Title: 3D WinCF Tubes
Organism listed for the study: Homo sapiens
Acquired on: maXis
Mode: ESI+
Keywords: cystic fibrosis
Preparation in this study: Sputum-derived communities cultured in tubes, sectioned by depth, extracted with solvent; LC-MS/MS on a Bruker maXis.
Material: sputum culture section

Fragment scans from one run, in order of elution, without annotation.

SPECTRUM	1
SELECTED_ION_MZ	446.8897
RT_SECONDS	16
112.8945;108
164.9278;383
180.9045;1000
186.9138;100
196.8758;169
198.8721;126
212.8512;104
260.8447;121
288.8629;230
296.8297;132

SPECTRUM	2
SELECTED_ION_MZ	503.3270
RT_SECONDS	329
78.0685;33
159.0666;68
162.0515;60
242.1552;85
244.0713;33
244.1696;1000
245.1729;192
260.1652;625
261.1682;121
262.1728;56

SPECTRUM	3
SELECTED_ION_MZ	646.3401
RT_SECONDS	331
61.9276;94
187.1469;103
238.0774;99
260.1645;1000
260.2124;102
261.1704;194
262.1674;75
274.1360;73
409.1719;96
519.4864;92

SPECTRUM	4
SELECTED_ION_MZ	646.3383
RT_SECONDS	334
45.9199;77
202.0519;76
260.1630;1000
261.0424;74
261.1679;240
264.1541;79
296.8055;83
409.1630;87
427.1279;73
554.1485;74

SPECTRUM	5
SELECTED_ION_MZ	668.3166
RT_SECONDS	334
90.9784;131
123.1159;137
131.0479;139
135.0304;131
184.9913;141
288.9474;133
409.1646;1000
410.1669;459
411.1664;258
580.3372;135

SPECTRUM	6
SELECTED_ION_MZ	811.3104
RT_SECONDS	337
201.1403;116
206.9841;125
271.0543;122
317.1671;143
367.2393;141
425.1330;1000
426.1364;377
427.1420;181
428.1382;122
539.0034;116

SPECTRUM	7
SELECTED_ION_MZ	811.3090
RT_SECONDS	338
86.0951;66
228.9890;63
353.1941;63
409.1731;80
424.1917;62
425.1366;1000
426.1435;427
427.1425;137
428.1335;64
465.2496;70

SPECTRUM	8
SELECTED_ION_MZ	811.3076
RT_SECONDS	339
150.1019;37
179.1390;34
409.1645;73
425.1352;1000
425.2216;47
426.1397;447
427.1388;141
428.1343;61
545.0848;35
593.3293;35

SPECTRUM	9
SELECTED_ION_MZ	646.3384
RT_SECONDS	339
80.9489;182
103.0918;137
118.9739;135
256.2695;143
260.1649;1000
368.9862;135
389.2032;135
410.1565;314
513.0101;135
524.9606;156

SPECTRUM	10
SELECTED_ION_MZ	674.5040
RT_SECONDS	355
117.0878;217
175.1345;215
233.1705;124
260.1675;282
261.1707;184
317.2112;163
341.2080;666
342.2090;124
359.2175;1000
360.2201;269

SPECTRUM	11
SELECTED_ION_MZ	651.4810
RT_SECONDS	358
319.2255;53
335.2200;104
336.2213;28
337.2353;1000
338.2391;261

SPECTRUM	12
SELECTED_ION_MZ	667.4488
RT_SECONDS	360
81.0723;114
178.9819;128
335.2167;236
341.1642;112
352.2076;1000
353.2038;198
354.2005;128
357.2138;166
371.2103;162
631.4274;139
